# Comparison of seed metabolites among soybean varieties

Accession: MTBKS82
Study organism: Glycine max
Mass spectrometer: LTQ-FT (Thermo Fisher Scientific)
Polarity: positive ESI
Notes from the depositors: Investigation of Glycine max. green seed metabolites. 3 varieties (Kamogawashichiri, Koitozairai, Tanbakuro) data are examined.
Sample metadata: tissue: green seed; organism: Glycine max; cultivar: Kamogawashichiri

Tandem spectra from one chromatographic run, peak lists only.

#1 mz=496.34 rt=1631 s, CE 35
479.47	20
478.41	100
185.17	2
184.18	42

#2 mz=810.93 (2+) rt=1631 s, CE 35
1222.64	6
1221.64	13
1166.64	7
1165.55	18
1164.61	31
1066.58	8
1065.47	14
994.44	7
793.82	6
793.18	13
788.30	32
737.19	81
736.48	100
727.71	8
723.51	6
722.61	23
681.05	14
680.08	100
666.54	12
665.80	14
439.11	4
308.28	5

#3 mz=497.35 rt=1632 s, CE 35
480.51	4
479.39	23
478.40	100
185.20	2
184.16	38

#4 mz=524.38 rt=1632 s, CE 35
507.52	28
506.45	100
505.40	7
504.37	18
185.20	2
184.11	81

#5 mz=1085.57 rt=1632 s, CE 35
939.10	100
920.97	5
824.20	4
777.04	12
759.05	38
747.10	9
741.19	69
633.30	6
632.57	6
615.21	18
600.90	11
597.30	64
584.08	4
583.07	34
579.36	9
565.29	12
505.29	7
456.94	5
439.24	77
421.42	43
409.47	4
403.61	5

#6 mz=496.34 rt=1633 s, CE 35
479.33	24
478.42	100
185.12	3
184.14	45

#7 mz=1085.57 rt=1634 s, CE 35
939.06	100
922.19	8
759.30	14
758.67	28
747.26	11
741.20	81
705.29	5
615.19	14
600.91	18
597.47	70
585.45	4
583.03	31
579.33	15
565.31	13
553.52	6
547.38	5
457.19	8
456.54	5
439.37	61
421.29	41
403.41	20
381.35	4

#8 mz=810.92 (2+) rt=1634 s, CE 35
1222.58	5
1221.61	8
1166.66	4
1165.57	10
1164.67	17
1066.60	5
1065.56	6
994.45	4
793.89	3
793.05	5
788.73	8
787.87	10
737.63	16
736.61	100
727.74	6
723.56	3
722.58	8
681.52	4
680.54	34
679.80	24
666.90	5
665.96	16

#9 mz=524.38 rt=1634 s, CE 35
507.45	26
506.42	100
505.48	8
504.38	17
488.53	1
185.18	5
184.06	75

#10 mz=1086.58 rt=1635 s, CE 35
940.13	29
939.05	100
777.05	15
759.02	28
758.29	12
747.11	14
742.33	19
741.27	52
723.31	9
632.93	8
614.99	10
601.04	13
598.47	17
597.40	57
583.05	43
580.38	5
579.24	15
565.21	19
457.33	18
440.40	8
439.35	74
421.33	47

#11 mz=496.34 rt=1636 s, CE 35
479.49	23
478.39	100
185.12	3
184.06	42

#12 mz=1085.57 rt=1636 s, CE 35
939.05	100
923.30	5
776.83	7
758.95	36
747.10	12
741.17	32
723.24	8
633.08	4
615.25	15
601.26	7
600.44	5
597.25	46
583.07	20
579.53	15
567.22	5
565.10	33
547.37	6
457.22	13
439.27	42
421.43	37
403.52	10
361.47	5
